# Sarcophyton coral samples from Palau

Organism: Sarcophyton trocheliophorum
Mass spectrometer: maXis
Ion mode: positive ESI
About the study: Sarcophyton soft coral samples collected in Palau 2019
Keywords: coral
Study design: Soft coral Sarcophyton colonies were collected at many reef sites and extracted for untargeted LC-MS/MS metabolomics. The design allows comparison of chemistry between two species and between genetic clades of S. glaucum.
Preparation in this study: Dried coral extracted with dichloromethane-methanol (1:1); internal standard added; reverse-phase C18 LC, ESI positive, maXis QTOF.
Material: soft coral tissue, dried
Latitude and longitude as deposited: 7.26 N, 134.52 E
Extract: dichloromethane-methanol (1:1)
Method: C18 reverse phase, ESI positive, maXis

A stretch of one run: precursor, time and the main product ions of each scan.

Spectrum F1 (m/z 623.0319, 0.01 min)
623.032 ... 100, 540.004 ... 82, 477.986 ... 32, 558.015 ... 27, 475.989 ... 19, 393.964 ... 19, 455.983 ... 16, 415.966 ... 12, 413.970 ... 11, 331.943 ... 9, 541.007 ... 9, 351.952 ... 7, 457.978 ... 5, 289.931 ... 5, 269.922 ... 4, 353.945 ... 4, 291.926 ... 4, 478.984 ... 4, 395.958 ... 3

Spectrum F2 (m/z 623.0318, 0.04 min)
623.031 ... 100, 540.004 ... 79, 477.985 ... 29, 558.016 ... 24, 393.963 ... 17, 475.990 ... 17, 455.982 ... 15, 413.970 ... 10, 415.966 ... 10, 331.943 ... 9, 541.007 ... 9, 351.951 ... 6, 289.931 ... 5, 457.979 ... 4, 269.923 ... 4

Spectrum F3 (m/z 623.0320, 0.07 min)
623.032 ... 100, 540.004 ... 88, 477.985 ... 35, 558.015 ... 29, 393.964 ... 19, 475.990 ... 18, 455.982 ... 16, 413.970 ... 12, 415.966 ... 12, 541.007 ... 10, 331.944 ... 10, 351.950 ... 7, 289.931 ... 6, 457.979 ... 6, 478.985 ... 4, 353.946 ... 4, 373.956 ... 4

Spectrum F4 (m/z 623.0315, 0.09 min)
623.032 ... 100, 540.004 ... 80, 477.985 ... 30, 558.016 ... 26, 393.964 ... 17, 475.990 ... 17, 455.983 ... 15, 413.971 ... 10, 415.966 ... 10, 541.008 ... 10, 331.944 ... 8, 351.951 ... 6, 457.980 ... 4, 289.931 ... 4, 395.960 ... 4

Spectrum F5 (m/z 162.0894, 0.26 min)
162.089 ... 100, 102.061 ... 17, 116.079 ... 6, 160.073 ... 5, 130.059 ... 4, 103.010 ... 3, 84.995 ... 3, 103.065 ... 2, 70.979 ... 1, 60.043 ... 1, 60.991 ... 1, 117.081 ... 1, 133.010 ... 1, 70.944 ... 1, 98.066 ... 1, 80.915 ... 1, 128.079 ... 1, 88.042 ... 1, 58.026 ... 1, 82.029 ... 1, 144.081 ... 1, 103.997 ... 1

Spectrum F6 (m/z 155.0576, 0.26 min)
109.047 ... 100, 110.054 ... 67, 155.058 ... 52, 95.029 ... 22, 137.044 ... 11, 111.061 ... 8

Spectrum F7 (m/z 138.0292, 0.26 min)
138.029 ... 100, 94.034 ... 51, 92.017 ... 40, 93.024 ... 17, 110.031 ... 16, 77.999 ... 14, 96.013 ... 7, 95.036 ... 5, 79.007 ... 5, 136.014 ... 4, 80.014 ... 3, 65.002 ... 2, 111.036 ... 2, 119.008 ... 2, 125.020 ... 2, 97.044 ... 2, 66.010 ... 2

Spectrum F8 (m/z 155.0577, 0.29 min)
155.057 ... 100, 109.046 ... 77, 110.055 ... 71, 137.045 ... 13, 111.060 ... 11, 95.028 ... 9, 102.063 ... 7, 68.014 ... 4

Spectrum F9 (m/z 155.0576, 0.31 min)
109.046 ... 100, 110.053 ... 62, 155.058 ... 58, 95.029 ... 23, 111.062 ... 13, 137.045 ... 9, 68.012 ... 3

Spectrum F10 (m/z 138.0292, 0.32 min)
138.030 ... 100, 94.034 ... 73, 92.018 ... 46, 93.025 ... 21, 65.002 ... 11, 110.032 ... 11, 79.008 ... 9, 136.014 ... 9, 97.019 ... 8, 80.016 ... 8, 66.008 ... 7, 96.013 ... 7, 99.993 ... 6, 78.001 ... 6, 125.017 ... 5, 119.005 ... 5

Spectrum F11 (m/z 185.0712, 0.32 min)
125.044 ... 100, 104.077 ... 53, 185.072 ... 17, 137.045 ... 14, 118.915 ... 10, 136.927 ... 10, 110.055 ... 8, 154.051 ... 8, 138.027 ... 7, 113.936 ... 5

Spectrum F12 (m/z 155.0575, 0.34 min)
109.046 ... 100, 110.053 ... 70, 155.057 ... 57, 95.029 ... 18, 137.045 ... 10, 68.015 ... 7, 74.896 ... 7, 111.061 ... 6

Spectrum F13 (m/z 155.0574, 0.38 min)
109.046 ... 100, 110.054 ... 39, 155.057 ... 35, 111.057 ... 12, 95.030 ... 9, 137.042 ... 8, 138.052 ... 5

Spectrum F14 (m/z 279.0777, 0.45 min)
124.060 ... 100, 108.015 ... 67, 204.024 ... 50, 155.988 ... 47, 186.012 ... 35, 92.017 ... 30, 213.096 ... 19, 122.043 ... 12, 279.078 ... 12, 125.063 ... 9, 95.029 ... 6, 205.027 ... 5, 109.018 ... 5, 93.023 ... 4, 148.999 ... 4, 125.043 ... 3, 110.032 ... 3, 214.101 ... 3

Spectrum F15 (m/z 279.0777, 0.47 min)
124.060 ... 100, 108.015 ... 53, 155.988 ... 43, 204.025 ... 43, 186.013 ... 29, 92.017 ... 27, 213.095 ... 19, 279.077 ... 10, 122.044 ... 9, 95.030 ... 7, 125.060 ... 5, 123.051 ... 3, 107.030 ... 3, 109.019 ... 3, 206.020 ... 3, 205.029 ... 3

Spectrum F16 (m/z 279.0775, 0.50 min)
124.060 ... 100, 108.014 ... 83, 204.025 ... 61, 155.988 ... 48, 186.013 ... 41, 92.017 ... 30, 213.094 ... 22, 122.044 ... 12, 93.024 ... 10, 156.990 ... 9, 279.078 ... 8, 148.996 ... 7, 125.062 ... 7, 95.026 ... 6, 65.003 ... 6, 157.985 ... 6, 187.015 ... 6, 105.041 ... 5, 206.023 ... 5, 151.054 ... 5, 125.044 ... 4, 214.097 ... 4

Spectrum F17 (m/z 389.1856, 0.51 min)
389.187 ... 100, 387.171 ... 38, 343.139 ... 14, 373.187 ... 14, 357.157 ... 13, 371.173 ... 13, 372.188 ... 11, 233.100 ... 8, 148.997 ... 7, 372.241 ... 7, 121.072 ... 6, 161.073 ... 5, 159.098 ... 5, 159.060 ... 5, 187.130 ... 5, 241.141 ... 5, 327.180 ... 5, 107.054 ... 4, 211.090 ... 4, 344.142 ... 4, 359.171 ... 4, 374.190 ... 4

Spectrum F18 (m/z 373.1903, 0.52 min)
373.190 ... 100, 159.094 ... 8, 81.037 ... 6, 371.177 ... 5, 95.052 ... 4, 331.144 ... 4, 131.059 ... 4, 99.048 ... 3, 268.969 ... 3, 135.051 ... 3, 91.021 ... 3, 109.071 ... 3, 189.105 ... 3, 119.061 ... 3, 105.040 ... 3, 161.035 ... 3, 217.067 ... 3, 355.939 ... 3, 107.057 ... 3, 229.108 ... 3, 169.078 ... 3

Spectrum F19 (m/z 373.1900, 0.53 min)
373.190 ... 100, 119.057 ... 10, 371.174 ... 8, 149.073 ... 6, 133.075 ... 5, 175.093 ... 5, 171.092 ... 4, 247.915 ... 4, 185.074 ... 4, 271.150 ... 4, 143.062 ... 3, 157.077 ... 3, 177.106 ... 3, 207.129 ... 3, 371.221 ... 3

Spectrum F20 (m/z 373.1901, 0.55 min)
373.190 ... 100, 125.033 ... 8, 159.098 ... 8, 109.071 ... 7, 187.125 ... 7, 169.077 ... 6, 371.204 ... 6, 201.108 ... 5, 217.066 ... 5, 157.080 ... 5, 149.037 ... 5, 172.062 ... 5, 137.033 ... 5, 229.904 ... 4, 313.930 ... 4, 159.058 ... 4, 289.124 ... 4, 200.022 ... 4, 371.173 ... 4

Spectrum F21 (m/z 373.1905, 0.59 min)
373.191 ... 100, 371.183 ... 7, 161.074 ... 5, 231.071 ... 5, 357.193 ... 4, 243.928 ... 4, 93.038 ... 3, 107.057 ... 3, 177.106 ... 3, 359.261 ... 3, 257.101 ... 3, 271.917 ... 3

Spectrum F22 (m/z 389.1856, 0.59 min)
389.185 ... 100, 387.172 ... 20, 372.183 ... 18, 357.156 ... 13, 346.197 ... 8, 148.999 ... 7, 373.187 ... 7, 355.176 ... 6, 107.055 ... 6, 145.075 ... 5, 371.175 ... 5, 215.085 ... 5, 329.207 ... 5, 147.057 ... 4, 225.148 ... 4, 303.106 ... 4, 133.075 ... 4, 121.072 ... 4, 123.051 ... 4, 119.058 ... 4, 345.164 ... 4, 142.060 ... 3

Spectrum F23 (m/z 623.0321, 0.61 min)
623.032 ... 100, 540.004 ... 82, 477.986 ... 31, 558.014 ... 27, 475.989 ... 19, 393.964 ... 19, 455.983 ... 16, 415.965 ... 11, 413.969 ... 11, 541.007 ... 9, 331.943 ... 9, 351.951 ... 7, 289.931 ... 6, 457.979 ... 5, 353.948 ... 4, 478.983 ... 4, 290.914 ... 4, 395.959 ... 3

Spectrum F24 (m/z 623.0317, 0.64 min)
623.032 ... 100, 540.004 ... 87, 477.985 ... 34, 558.014 ... 29, 475.990 ... 20, 393.963 ... 18, 455.983 ... 17, 415.967 ... 12, 413.970 ... 12, 541.007 ... 11, 331.943 ... 10, 351.950 ... 7, 457.978 ... 6, 289.930 ... 6, 353.947 ... 4, 373.954 ... 4, 333.939 ... 4, 269.923 ... 4, 291.927 ... 4, 395.960 ... 4, 478.984 ... 4, 329.949 ... 4

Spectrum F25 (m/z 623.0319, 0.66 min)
623.032 ... 100, 540.004 ... 77, 477.986 ... 30, 558.016 ... 26, 475.989 ... 18, 393.964 ... 16, 455.982 ... 15, 413.970 ... 11, 415.966 ... 11, 331.944 ... 9, 541.007 ... 8, 351.951 ... 6, 289.931 ... 5, 457.979 ... 5, 353.947 ... 4

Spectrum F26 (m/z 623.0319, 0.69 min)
623.032 ... 100, 540.004 ... 83, 477.985 ... 32, 558.015 ... 26, 475.989 ... 19, 393.963 ... 17, 455.982 ... 16, 415.966 ... 12, 413.970 ... 12, 541.008 ... 10, 331.944 ... 9, 351.950 ... 7, 457.979 ... 5, 289.931 ... 5, 478.983 ... 4, 353.946 ... 4, 269.923 ... 4

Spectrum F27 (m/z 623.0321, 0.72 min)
623.032 ... 100, 540.004 ... 85, 477.986 ... 33, 558.015 ... 27, 475.989 ... 19, 393.963 ... 19, 455.983 ... 17, 415.966 ... 11, 413.971 ... 11, 331.944 ... 9, 541.007 ... 9, 351.951 ... 6, 289.931 ... 6, 457.979 ... 5, 478.982 ... 4, 353.947 ... 4

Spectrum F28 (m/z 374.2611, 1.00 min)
374.260 ... 100, 195.100 ... 14, 329.948 ... 13, 372.180 ... 12, 185.108 ... 12, 211.134 ... 12, 123.092 ... 11, 147.090 ... 11, 171.094 ... 11, 173.109 ... 11, 207.080 ... 11, 91.019 ... 10, 159.093 ... 10

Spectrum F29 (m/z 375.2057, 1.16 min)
375.206 ... 100, 373.190 ... 30, 163.054 ... 4, 135.056 ... 4, 357.166 ... 4, 173.074 ... 4, 199.129 ... 4, 180.075 ... 3, 301.126 ... 3, 161.078 ... 3, 179.084 ... 3, 373.240 ... 3, 172.067 ... 3, 310.202 ... 3, 273.139 ... 3, 255.159 ... 3, 105.040 ... 3, 327.174 ... 3, 149.073 ... 3, 263.143 ... 3, 312.891 ... 3, 356.183 ... 3

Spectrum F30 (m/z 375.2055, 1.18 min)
375.205 ... 100, 373.190 ... 26, 359.174 ... 5, 163.092 ... 4, 130.974 ... 4, 171.095 ... 4, 225.153 ... 4, 143.067 ... 4, 327.177 ... 3, 213.143 ... 3, 175.088 ... 3, 281.174 ... 3, 149.070 ... 3, 209.109 ... 3, 210.125 ... 3

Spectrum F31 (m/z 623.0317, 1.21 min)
623.032 ... 100, 540.004 ... 88, 477.985 ... 32, 558.015 ... 29, 393.964 ... 19, 475.990 ... 18, 455.982 ... 16, 415.966 ... 12, 413.970 ... 11, 541.006 ... 10, 331.943 ... 10, 351.950 ... 7, 457.979 ... 6, 289.930 ... 5, 291.927 ... 4, 478.985 ... 4, 269.923 ... 4, 353.947 ... 4, 333.939 ... 4

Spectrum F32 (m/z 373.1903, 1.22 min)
373.191 ... 100, 371.172 ... 31, 341.161 ... 11, 93.038 ... 10, 355.172 ... 6, 149.070 ... 5, 358.973 ... 5

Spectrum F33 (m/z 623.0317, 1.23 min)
623.032 ... 100, 540.004 ... 94, 477.985 ... 38, 558.015 ... 32, 475.990 ... 23, 393.964 ... 23, 455.982 ... 21, 413.970 ... 14, 415.966 ... 14, 331.943 ... 12, 541.006 ... 11, 351.951 ... 9, 457.978 ... 7, 289.930 ... 6, 333.940 ... 5, 269.923 ... 5, 353.947 ... 4, 291.926 ... 4, 290.914 ... 4, 478.983 ... 4, 373.956 ... 4, 287.935 ... 4

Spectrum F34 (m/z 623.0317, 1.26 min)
623.031 ... 100, 540.004 ... 82, 477.985 ... 30, 558.015 ... 26, 475.990 ... 18, 393.963 ... 17, 455.982 ... 15, 415.966 ... 11, 413.971 ... 10, 331.943 ... 9, 541.006 ... 8, 351.952 ... 6, 289.930 ... 5, 457.978 ... 5

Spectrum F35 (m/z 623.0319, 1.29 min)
623.032 ... 100, 540.004 ... 88, 477.985 ... 34, 558.015 ... 27, 475.989 ... 19, 393.963 ... 18, 455.983 ... 15, 413.970 ... 11, 415.966 ... 11, 541.007 ... 10, 331.943 ... 10, 351.951 ... 8, 457.980 ... 5, 289.931 ... 5, 478.986 ... 4

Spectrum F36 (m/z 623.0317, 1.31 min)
623.032 ... 100, 540.004 ... 87, 477.985 ... 33, 558.016 ... 29, 475.990 ... 19, 393.964 ... 17, 455.982 ... 17, 415.966 ... 12, 413.971 ... 12, 541.006 ... 9, 331.944 ... 9, 351.951 ... 7, 457.978 ... 6, 289.931 ... 5, 395.960 ... 4, 353.947 ... 4, 269.923 ... 4, 559.018 ... 4, 478.983 ... 4

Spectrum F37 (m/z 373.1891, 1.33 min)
373.191 ... 100, 371.178 ... 33, 331.350 ... 6, 370.881 ... 6, 173.114 ... 5, 147.056 ... 5, 171.095 ... 5, 143.059 ... 5

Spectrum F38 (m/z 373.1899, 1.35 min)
373.192 ... 100, 371.172 ... 49, 159.057 ... 10, 353.949 ... 9, 317.158 ... 7, 121.038 ... 7, 189.031 ... 7, 355.171 ... 7, 263.870 ... 7, 269.925 ... 6, 371.254 ... 5, 183.093 ... 5

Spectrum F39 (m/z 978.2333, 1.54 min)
357.195 ... 100, 358.197 ... 24, 644.009 ... 13, 359.206 ... 7

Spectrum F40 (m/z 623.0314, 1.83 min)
623.032 ... 100, 540.004 ... 81, 477.985 ... 30, 558.014 ... 27, 393.964 ... 18, 475.990 ... 17, 455.983 ... 15, 413.971 ... 13, 331.944 ... 10, 541.007 ... 10, 415.966 ... 10, 351.951 ... 7, 457.978 ... 5, 289.931 ... 5, 353.946 ... 4

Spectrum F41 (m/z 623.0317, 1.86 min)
623.032 ... 100, 540.004 ... 84, 477.985 ... 34, 558.015 ... 28, 393.963 ... 19, 475.989 ... 19, 455.983 ... 17, 413.970 ... 13, 415.966 ... 12, 331.944 ... 11, 541.006 ... 10, 351.951 ... 7, 289.931 ... 6, 457.980 ... 5, 353.946 ... 5, 395.961 ... 4, 478.982 ... 4, 269.923 ... 4, 373.956 ... 4

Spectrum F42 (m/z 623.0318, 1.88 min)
623.031 ... 100, 540.004 ... 87, 477.986 ... 32, 558.015 ... 29, 393.964 ... 19, 475.990 ... 19, 455.983 ... 17, 413.971 ... 11, 415.966 ... 11, 541.007 ... 10, 331.944 ... 10, 351.951 ... 8, 289.930 ... 5, 457.978 ... 5, 353.947 ... 5, 269.923 ... 4, 478.985 ... 4, 395.961 ... 4

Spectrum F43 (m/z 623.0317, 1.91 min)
623.031 ... 100, 540.004 ... 82, 477.985 ... 30, 558.015 ... 27, 475.990 ... 19, 393.963 ... 18, 455.982 ... 16, 415.966 ... 11, 413.969 ... 11, 541.006 ... 9, 331.943 ... 9, 351.950 ... 7, 457.977 ... 6, 289.930 ... 5, 269.923 ... 4, 478.983 ... 4, 353.946 ... 4, 373.955 ... 4

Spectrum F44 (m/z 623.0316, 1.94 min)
623.031 ... 100, 540.004 ... 88, 477.985 ... 36, 558.015 ... 31, 475.989 ... 20, 393.963 ... 19, 455.982 ... 17, 413.970 ... 13, 415.966 ... 13, 541.007 ... 11, 331.943 ... 10, 351.951 ... 7, 457.980 ... 5, 289.931 ... 5, 373.957 ... 4, 291.927 ... 4, 559.019 ... 4, 478.985 ... 4, 290.914 ... 4, 269.923 ... 4, 395.959 ... 4, 333.939 ... 4

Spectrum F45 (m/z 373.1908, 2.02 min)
373.190 ... 100, 371.173 ... 15, 355.182 ... 11, 353.955 ... 7, 109.073 ... 5, 169.085 ... 5, 131.067 ... 5

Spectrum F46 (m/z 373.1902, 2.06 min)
373.188 ... 100, 371.175 ... 17, 247.916 ... 12, 147.091 ... 11, 215.090 ... 9, 93.041 ... 9, 84.995 ... 7, 355.940 ... 7, 187.122 ... 6, 306.087 ... 6, 161.032 ... 6, 297.183 ... 6, 280.960 ... 6

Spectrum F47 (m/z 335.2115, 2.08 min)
145.076 ... 100, 133.075 ... 87, 159.093 ... 73, 105.039 ... 64, 223.131 ... 61, 143.059 ... 61, 173.110 ... 60, 299.188 ... 55, 171.094 ... 55, 149.071 ... 51, 281.176 ... 50, 119.057 ... 50, 161.072 ... 49, 107.056 ... 46, 169.078 ... 45, 183.095 ... 45, 189.107 ... 44, 175.091 ... 43, 157.077 ... 42, 147.056 ... 42, 109.034 ... 40, 241.142 ... 40

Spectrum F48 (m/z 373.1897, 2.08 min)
373.188 ... 100, 371.178 ... 21, 84.998 ... 9, 355.181 ... 7, 171.096 ... 7, 315.146 ... 6, 297.197 ... 6, 357.193 ... 6

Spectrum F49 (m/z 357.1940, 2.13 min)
357.196 ... 100, 355.179 ... 25, 355.213 ... 14, 133.072 ... 6, 173.070 ... 6, 117.040 ... 5

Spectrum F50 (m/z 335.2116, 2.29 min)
145.077 ... 100, 107.056 ... 94, 133.075 ... 92, 119.057 ... 88, 147.056 ... 82, 157.078 ... 80, 171.095 ... 77, 299.188 ... 76, 159.094 ... 73, 223.132 ... 72, 197.112 ... 68, 281.177 ... 60, 143.060 ... 58, 105.040 ... 58, 175.090 ... 58, 131.059 ... 58, 149.073 ... 57, 93.039 ... 57, 169.079 ... 56, 121.073 ... 55, 183.097 ... 53, 161.073 ... 53

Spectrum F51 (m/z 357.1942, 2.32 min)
357.194 ... 100, 355.182 ... 14, 133.074 ... 8, 121.073 ... 7, 223.136 ... 5, 109.069 ... 5, 148.065 ... 5, 157.078 ... 5, 171.100 ... 5

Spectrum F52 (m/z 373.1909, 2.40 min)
373.190 ... 100, 371.172 ... 7, 355.174 ... 6, 130.974 ... 5, 131.057 ... 5, 173.037 ... 5, 171.094 ... 4, 105.042 ... 4, 107.055 ... 4, 356.183 ... 4, 247.916 ... 4, 257.103 ... 3, 125.962 ... 3, 163.113 ... 3, 101.030 ... 3, 205.084 ... 3, 155.056 ... 3

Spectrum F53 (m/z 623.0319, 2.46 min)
623.032 ... 100, 540.004 ... 85, 477.985 ... 31, 558.015 ... 26, 393.963 ... 18, 475.990 ... 18, 455.982 ... 15, 415.966 ... 12, 413.970 ... 12, 541.005 ... 9, 331.943 ... 9, 351.949 ... 7, 457.979 ... 5, 289.931 ... 5, 269.923 ... 4, 353.947 ... 4, 395.959 ... 3

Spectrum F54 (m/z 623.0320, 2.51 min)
623.032 ... 100, 540.004 ... 77, 477.986 ... 31, 558.015 ... 24, 475.990 ... 17, 393.963 ... 16, 455.983 ... 15, 413.971 ... 11, 415.966 ... 10, 541.006 ... 9, 331.944 ... 9, 351.951 ... 6, 289.931 ... 6, 457.978 ... 4, 353.947 ... 4, 478.984 ... 4, 269.923 ... 3

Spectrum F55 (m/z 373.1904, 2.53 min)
373.189 ... 100, 341.162 ... 61, 245.097 ... 45, 233.100 ... 34, 371.173 ... 28, 189.068 ... 24, 161.032 ... 22, 356.184 ... 22, 355.180 ... 14, 342.162 ... 12, 246.100 ... 12, 159.058 ... 9, 247.111 ... 9, 218.102 ... 8, 175.096 ... 5, 325.130 ... 5, 135.053 ... 5, 106.007 ... 5, 121.073 ... 5, 217.102 ... 5, 351.946 ... 5, 147.057 ... 4

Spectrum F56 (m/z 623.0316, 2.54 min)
623.032 ... 100, 540.004 ... 87, 477.985 ... 34, 558.015 ... 30, 393.964 ... 20, 475.990 ... 19, 455.982 ... 17, 413.970 ... 13, 415.967 ... 12, 541.006 ... 11, 331.944 ... 10, 351.951 ... 7, 289.931 ... 6, 457.978 ... 5, 478.984 ... 4, 395.960 ... 4, 373.957 ... 4, 353.947 ... 4, 269.923 ... 4, 559.019 ... 4, 329.948 ... 4, 290.915 ... 4

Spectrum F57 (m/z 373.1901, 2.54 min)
373.189 ... 100, 341.161 ... 82, 233.099 ... 72, 245.100 ... 61, 189.070 ... 36, 371.176 ... 30, 355.178 ... 21, 342.165 ... 18, 356.187 ... 18, 161.033 ... 17, 246.103 ... 16, 217.107 ... 9, 356.249 ... 7, 162.038 ... 7, 190.069 ... 6, 259.117 ... 6, 92.998 ... 6, 247.915 ... 6, 311.152 ... 6, 325.127 ... 5, 243.120 ... 5, 203.083 ... 5

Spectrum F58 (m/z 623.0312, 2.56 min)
623.032 ... 100, 540.003 ... 85, 477.985 ... 32, 558.015 ... 29, 475.989 ... 19, 393.963 ... 17, 455.982 ... 16, 413.970 ... 12, 415.967 ... 11, 331.944 ... 10, 541.006 ... 10, 351.950 ... 6, 289.930 ... 6, 457.978 ... 5, 353.947 ... 4, 269.922 ... 4, 478.981 ... 4, 395.960 ... 4

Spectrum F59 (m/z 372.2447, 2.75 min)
341.158 ... 100, 301.132 ... 70, 163.049 ... 57, 257.098 ... 56, 193.063 ... 52, 287.109 ... 45, 271.925 ... 44, 313.936 ... 44, 157.076 ... 42, 327.151 ... 41, 95.019 ... 39, 153.073 ... 38, 218.064 ... 34, 297.984 ... 34, 355.180 ... 33, 227.131 ... 32, 342.171 ... 32, 356.184 ... 32, 177.068 ... 31, 334.979 ... 30

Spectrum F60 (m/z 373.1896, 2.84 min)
373.190 ... 100, 371.173 ... 18, 301.130 ... 9, 341.163 ... 8, 247.918 ... 8, 355.174 ... 7, 163.052 ... 5, 357.194 ... 5, 175.087 ... 5, 243.082 ... 4, 217.064 ... 4, 241.078 ... 4, 259.118 ... 4, 271.110 ... 4, 299.118 ... 4, 143.059 ... 4, 287.935 ... 4, 109.037 ... 4, 271.918 ... 4, 156.068 ... 3, 159.052 ... 3, 113.069 ... 3

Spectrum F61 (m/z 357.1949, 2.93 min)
357.193 ... 100, 355.214 ... 10, 355.186 ... 8, 281.178 ... 4, 299.149 ... 4, 197.113 ... 4, 169.079 ... 4

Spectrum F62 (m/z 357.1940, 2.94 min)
357.193 ... 100, 355.219 ... 5, 339.181 ... 5, 355.177 ... 4, 169.082 ... 4, 145.074 ... 3, 159.092 ... 3, 95.016 ... 3

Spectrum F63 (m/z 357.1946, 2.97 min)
357.194 ... 100, 355.182 ... 16, 145.074 ... 8, 119.055 ... 6, 131.061 ... 5, 341.169 ... 5, 133.075 ... 5, 79.021 ... 5, 185.110 ... 5, 197.110 ... 4
